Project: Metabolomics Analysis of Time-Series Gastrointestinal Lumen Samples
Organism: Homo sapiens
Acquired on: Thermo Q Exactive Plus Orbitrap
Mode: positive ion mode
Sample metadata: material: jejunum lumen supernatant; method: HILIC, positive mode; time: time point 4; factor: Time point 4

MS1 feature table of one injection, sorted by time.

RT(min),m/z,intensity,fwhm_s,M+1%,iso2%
6.86,336.1927,5.3e5,2,-,-
6.86,362.2083,4.3e5,4,19,-
6.86,326.1092,3.3e5,4,-,-
6.86,129.1026,2.7e5,2,-,-
6.86,338.3428,2.5e5,6,-,-
6.86,230.0525,2.2e5,2,-,-
6.87,521.2982,2.3e5,2,-,-
6.89,214.1485,5.6e5,5,-,-
6.89,256.0825,2.8e5,2,-,-
6.89,518.2989,2.7e5,3,28,-
6.89,83.0606,7.3e5,11,-,-
6.89,713.0685,3.5e5,5,23,75
6.89,711.0715,2.7e5,4,26,-
6.90,118.0654,2.1e6,1,-,-
6.91,401.2769,2.3e5,4,-,-
6.91,240.0721,2.4e6,3,7,-
6.91,77.0388,1.5e6,46,8,-
6.91,205.0350,3.6e5,3,-,-
6.92,145.1088,8.6e5,4,-,-
6.92,511.2851,4.5e5,2,35,-
6.92,300.1563,4.4e5,3,23,-
6.92,336.1928,4.2e5,2,-,-
6.93,158.1180,1.3e6,3,11,-
6.93,75.1000,8.5e5,12,-,-
6.93,142.0867,8.1e5,3,-,-
6.93,84.9115,5.4e5,4,-,-
6.93,359.2298,5.1e5,3,-,-
6.93,345.2144,4.4e5,2,-,-
6.93,354.1396,3.8e5,3,-,-
6.93,284.1348,3.0e5,2,-,-
6.93,352.1039,2.9e5,3,-,-
6.93,158.0677,2.8e5,3,-,-
6.93,383.4006,2.4e5,3,-,-
6.93,257.1140,2.4e5,3,-,-
6.94,118.0865,2.6e6,28,-,-
6.94,399.1773,1.7e6,3,17,-
6.94,511.3755,7.7e5,3,30,-
6.94,414.1769,5.8e5,3,-,-
6.94,214.0328,5.6e5,11,13,-
6.94,275.1247,3.7e5,3,-,-
6.94,495.3805,3.5e5,3,35,-
6.94,381.2118,2.3e5,3,-,-
6.95,352.1625,5.9e5,3,-,-
6.96,75.1000,1.1e6,2,-,-
6.96,606.4243,8.0e5,3,40,-
6.96,431.3853,2.4e5,4,-,-
6.97,139.1234,1.9e6,11,-,-
6.97,249.0618,3.4e5,2,-,-
6.97,146.9808,2.9e5,10,-,-
6.97,130.0655,2.3e5,3,-,-
6.97,227.0797,2.4e6,2,10,-
6.97,102.1280,1.2e6,10,-,-
6.97,243.0537,7.0e5,2,-,-
6.97,146.0604,6.2e5,3,-,-
6.97,159.0921,5.0e5,3,-,-
6.97,144.0812,3.5e5,3,-,-
6.97,206.0951,2.8e5,3,-,-
6.97,132.0811,2.8e5,4,-,-
6.97,461.2156,2.4e5,2,-,-
6.97,459.2613,2.4e5,5,-,-
6.97,429.1381,2.3e5,4,-,-
6.98,417.2382,1.5e6,2,25,-
6.98,416.2318,3.4e5,2,-,-
6.98,211.1356,2.9e5,2,-,-
6.98,670.4078,2.3e5,3,44,-
6.99,196.1220,1.0e6,3,16,-
6.99,194.1088,9.3e5,3,-,-
6.99,235.1300,5.2e5,3,-,-
6.99,302.2083,3.2e5,2,-,-
7.00,114.0917,1.2e6,3,-,-
7.00,263.1398,8.7e5,4,16,-
7.00,131.0495,8.1e5,2,8,-
7.00,107.0494,5.6e5,2,-,-
7.00,167.0836,4.5e5,2,-,-
7.00,91.0544,4.0e5,2,-,-
7.00,302.1506,3.8e5,4,14,-
7.00,334.1802,2.9e5,3,-,-
7.00,79.0544,2.5e5,2,-,-
7.00,584.3098,2.3e5,2,-,-
7.01,173.1307,2.0e6,2,-,-
7.01,402.2011,1.2e6,2,22,-
7.01,359.2299,1.0e6,2,20,-
7.01,127.1251,8.9e5,2,-,-
7.01,149.0602,6.9e5,3,-,-
7.01,438.2722,5.3e5,2,28,-
7.01,631.3971,4.9e5,2,33,-
7.01,786.4739,4.0e5,2,-,-
7.01,418.1750,3.4e5,4,-,-
7.01,381.2116,3.3e5,2,-,-
7.01,332.2189,1.9e6,2,14,-
7.01,115.1233,8.4e5,16,-,-
7.01,354.2009,6.3e5,2,-,-
7.01,346.2347,6.2e5,2,-,-
7.01,475.1726,2.7e5,4,-,-
7.01,376.1013,2.5e5,6,-,-
7.02,385.2456,7.6e5,3,15,-
7.02,266.0755,7.4e5,2,-,-
7.02,214.1455,4.7e5,11,-,-
7.02,181.0976,2.3e5,4,-,-
7.02,636.3133,2.3e5,2,-,-
7.03,88.0759,2.4e6,7,-,-
7.03,487.1797,2.2e6,2,-,-
7.03,288.1311,3.4e5,2,-,-
7.03,614.3315,2.9e5,2,32,-
7.03,370.1756,2.8e5,3,-,-
7.04,292.1750,7.8e5,2,35,-
7.04,144.9826,6.3e5,10,-,-
7.04,72.0810,5.9e5,30,-,-
7.04,333.0592,3.5e5,1,-,-
7.04,240.1239,2.7e5,3,-,-
7.04,226.1559,2.6e5,2,-,-
7.04,583.3424,2.4e5,2,-,-
7.04,573.3047,2.3e5,2,-,-
7.05,112.8960,6.5e5,2,-,-
7.05,241.9985,3.4e5,2,-,-
7.06,118.0865,2.4e6,6,-,-
7.06,139.1234,2.0e6,3,-,-
7.06,152.0710,7.9e5,3,-,-
7.06,280.8193,2.4e5,2,-,-
7.07,75.1000,1.2e6,4,-,-
7.08,113.1076,2.0e6,27,-,-
7.08,431.2875,4.0e5,3,-,-
7.08,252.0463,2.4e6,5,10,10
7.08,460.7692,3.1e5,3,-,-
7.08,189.0529,2.8e5,5,-,-
7.08,710.6557,2.5e5,3,-,-
7.09,290.8481,2.5e6,4,4,29
7.09,206.8865,1.2e6,4,-,-
7.09,458.7712,7.8e5,4,-,-
7.09,542.7327,7.3e5,3,7,47
7.09,124.9230,6.6e5,3,-,-
7.09,156.0425,5.6e5,4,-,-
7.09,626.6946,3.0e5,3,-,-
7.10,83.0605,5.3e5,2,-,-
7.10,374.8096,4.4e5,4,-,-
7.10,208.8848,2.6e5,4,-,-
7.11,249.1275,1.1e6,3,10,-
7.12,79.0214,2.2e5,10,-,-
7.13,291.9758,7.3e5,3,-,-
7.13,375.9373,5.0e5,3,-,-
7.13,295.1663,4.9e5,2,-,-
7.13,133.0995,3.3e5,2,-,-
7.13,377.0650,3.2e5,2,-,-
7.13,459.8989,2.4e5,2,-,-
7.13,302.2082,2.7e5,3,-,-
7.14,141.1588,1.3e6,3,-,-
7.14,218.0771,9.4e5,3,-,-
7.14,214.0316,4.7e5,2,-,-
7.14,95.1532,3.6e5,3,-,-
7.15,122.0636,4.8e5,1,-,-
7.15,132.1058,4.5e5,5,-,-
7.15,529.3147,3.9e5,2,-,-
7.16,116.1073,6.6e5,17,-,-
7.16,434.1900,4.1e5,2,-,-
7.16,102.1280,1.3e6,9,-,-
7.16,325.1532,5.1e5,2,-,-
7.17,112.8960,4.9e5,5,-,-
7.18,88.0760,2.3e6,3,-,-
7.18,115.1233,1.3e6,5,-,-
7.18,202.1556,3.6e5,4,-,-
7.18,488.3092,2.2e5,3,-,-
7.19,113.1076,2.4e6,8,-,-
7.19,405.2177,8.3e5,2,15,-
7.19,475.1725,4.3e5,2,20,-
7.20,88.0759,2.5e6,9,-,-
7.20,214.0343,5.2e5,3,-,-
7.20,443.1736,3.6e5,2,-,-
7.20,560.3083,3.1e5,2,-,-
7.21,228.0871,5.1e5,3,-,-
7.22,75.1000,1.5e6,5,-,-
7.23,102.1280,1.3e6,2,-,-
7.23,295.1661,4.6e5,3,16,-
7.23,88.0759,2.3e6,2,-,-
7.23,115.1233,1.3e6,3,-,-
7.24,214.0312,5.1e5,7,12,-
7.24,288.1927,3.2e5,3,-,-
7.24,326.1486,2.2e5,2,-,-
7.25,130.0865,5.9e5,1,-,-
7.25,139.1234,2.6e6,4,-,-
7.25,113.1076,2.4e6,4,8,-
7.25,115.1233,1.4e6,4,-,-
7.27,85.0286,3.2e5,3,-,-
7.28,206.1361,4.3e5,3,-,-
7.28,84.0810,3.8e5,3,-,-
7.29,88.0759,2.3e6,5,-,-
7.29,75.1000,1.7e6,7,-,-
7.30,126.1369,1.3e6,2,-,-
7.30,128.1404,5.3e5,3,-,-
7.30,214.1461,5.0e5,13,-,-
7.30,470.2988,3.6e5,3,-,-
7.30,70.0653,3.5e5,17,-,-
7.30,149.1251,3.1e5,3,-,-
7.30,74.1080,2.7e5,9,-,-
7.30,64.1032,2.6e5,3,-,-
7.31,102.1280,1.4e6,4,-,-
7.31,541.2672,1.2e6,2,30,-
7.31,185.1964,1.2e6,3,-,-
7.31,236.1500,7.9e5,3,-,-
7.31,176.0663,4.2e5,4,-,-
7.31,563.2492,3.8e5,3,-,-
